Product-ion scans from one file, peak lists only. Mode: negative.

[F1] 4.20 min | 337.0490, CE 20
Strong | 291.042
Medium | 182.028	204.010	250.003

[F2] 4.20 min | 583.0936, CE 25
Strong | 291.042
Medium | 182.028	204.010	313.025

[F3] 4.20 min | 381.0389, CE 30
Strong | 88.988	182.028	204.010	291.042
Medium | 60.993

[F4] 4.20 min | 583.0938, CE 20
Strong | 291.042
Medium | 182.028	269.060	313.025

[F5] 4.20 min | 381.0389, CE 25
Strong | 88.988	182.028	204.010	291.042
Medium | 60.993

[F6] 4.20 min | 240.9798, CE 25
Strong | 172.991
Medium | 93.034
Weak | 79.957

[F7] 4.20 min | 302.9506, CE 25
Strong | 172.991
Medium | 93.034	222.993

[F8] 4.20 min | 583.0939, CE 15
Strong | 291.042
Medium | 182.028	269.060	313.025	583.090
Weak | 563.086

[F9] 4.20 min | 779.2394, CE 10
Strong | 488.141	779.237
Medium | 290.088	308.078	628.173
Weak | 172.991	487.023

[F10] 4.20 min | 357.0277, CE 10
Strong | 172.991	285.005	357.027
Medium | 276.973
Weak | 113.024	175.025

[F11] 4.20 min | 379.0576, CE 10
Strong | 96.960	260.023	282.005

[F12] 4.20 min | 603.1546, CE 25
Strong | 260.022
Medium | 261.026

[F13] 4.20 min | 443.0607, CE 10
Strong | 172.991

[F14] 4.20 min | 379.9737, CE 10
Strong | 379.973
Medium | 260.023	282.005
Weak | 96.960	261.027	283.009

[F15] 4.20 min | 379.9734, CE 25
Strong | 260.023
Medium | 96.959	261.026	282.005
Weak | 199.006

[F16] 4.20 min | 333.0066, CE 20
Strong | 172.991

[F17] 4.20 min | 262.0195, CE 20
Strong | 180.066	181.070	200.010	201.003	262.018
Medium | 119.050	120.053	182.071	187.002	199.007	216.005	216.997
Weak | 79.957	81.952	164.043	185.999	187.995	202.006	215.002	244.000	244.991

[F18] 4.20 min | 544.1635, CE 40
Strong | 172.991
Medium | 93.035

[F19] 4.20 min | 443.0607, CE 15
Strong | 172.991

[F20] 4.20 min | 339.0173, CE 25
Strong | 172.991
Weak | 113.024	281.060

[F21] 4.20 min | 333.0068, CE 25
Strong | 172.991
Weak | 93.034

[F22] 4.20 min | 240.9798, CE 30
Strong | 93.035	172.991
Medium | 79.957

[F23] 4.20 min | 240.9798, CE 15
Strong | 172.991

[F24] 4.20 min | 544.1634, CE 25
Strong | 172.991

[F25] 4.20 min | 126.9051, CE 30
Strong | 126.905
Weak | 55.030	98.036	112.017

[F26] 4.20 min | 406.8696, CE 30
Strong | 96.959	152.894	168.889	236.879	264.874
Medium | 208.884	244.938	247.838	248.846	265.877	266.890	270.828	287.043	308.900	324.895	325.903	326.771	326.911	360.791
Weak | 113.023	232.874	246.954

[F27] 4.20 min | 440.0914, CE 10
Strong | 96.959
Medium | 440.090
Weak | 341.811

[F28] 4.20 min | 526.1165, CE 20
Strong | 172.991
Weak | 256.027

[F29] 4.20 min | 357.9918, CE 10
Strong | 260.023
Medium | 261.026
Weak | 176.917	357.991

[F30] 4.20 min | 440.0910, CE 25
Strong | 96.959

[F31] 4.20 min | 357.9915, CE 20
Strong | 260.023
Medium | 261.026
Weak | 96.959

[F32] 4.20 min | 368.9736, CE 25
Strong | 172.991

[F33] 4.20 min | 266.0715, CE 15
Strong | 266.071
Weak | 124.007	150.042	180.012

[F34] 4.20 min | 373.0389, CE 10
Strong | 96.960
Medium | 373.038
Weak | 274.824

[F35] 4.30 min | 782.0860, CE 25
Strong | 260.022
Medium | 261.025
Weak | 339.979

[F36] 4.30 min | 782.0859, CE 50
Strong | 260.022
Medium | 180.065	199.005	215.000	261.025
Weak | 119.048	185.997

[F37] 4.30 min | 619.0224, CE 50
Strong | 260.022
Medium | 119.049	180.065	199.006	215.001	261.026
Weak | 96.959	185.998

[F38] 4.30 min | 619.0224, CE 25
Strong | 260.022
Medium | 261.026

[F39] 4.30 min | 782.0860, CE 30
Strong | 260.022
Medium | 261.025

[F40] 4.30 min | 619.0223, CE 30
Strong | 260.022
Medium | 261.026

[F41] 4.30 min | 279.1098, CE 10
Strong | 279.109
Weak | 212.002	232.987

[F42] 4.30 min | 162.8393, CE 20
Strong | 162.839
Weak | 59.014	82.030	118.993	119.050

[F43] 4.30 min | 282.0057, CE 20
Strong | 282.005
Weak | 72.008	112.001	187.007	202.048

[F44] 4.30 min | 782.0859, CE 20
Strong | 260.022
Medium | 261.025	339.979

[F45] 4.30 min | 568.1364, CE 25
Strong | 172.991

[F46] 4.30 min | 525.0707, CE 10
Strong | 172.991	525.069

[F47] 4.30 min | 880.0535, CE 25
Strong | 260.022
Medium | 96.958	261.025	339.979
Weak | 521.053

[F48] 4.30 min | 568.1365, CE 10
Strong | 172.991

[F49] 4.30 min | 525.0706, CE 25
Strong | 172.991

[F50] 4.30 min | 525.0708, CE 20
Strong | 172.991
Medium | 525.069

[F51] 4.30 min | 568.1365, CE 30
Strong | 172.991

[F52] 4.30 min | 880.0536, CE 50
Strong | 260.022
Medium | 96.958	180.065	199.005	261.025
Weak | 215.000

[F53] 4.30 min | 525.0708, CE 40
Strong | 172.991
Medium | 93.035

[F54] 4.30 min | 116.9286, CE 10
Strong | 116.928
Weak | 59.014	71.050	73.029	87.045	99.926

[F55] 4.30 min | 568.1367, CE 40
Strong | 172.991
Medium | 93.035

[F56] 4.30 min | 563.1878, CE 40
Strong | 149.047
Medium | 172.991	281.089

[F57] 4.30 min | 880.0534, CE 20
Strong | 260.022	339.979
Medium | 96.958	261.025	521.053
Weak | 522.056

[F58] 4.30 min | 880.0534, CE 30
Strong | 260.022
Medium | 261.025	339.979
Weak | 96.958

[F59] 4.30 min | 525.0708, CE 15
Strong | 172.991	525.069

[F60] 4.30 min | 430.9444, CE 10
Strong | 430.943
Medium | 172.991	350.986	384.937
Weak | 308.906

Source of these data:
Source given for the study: Homo sapiens
Project: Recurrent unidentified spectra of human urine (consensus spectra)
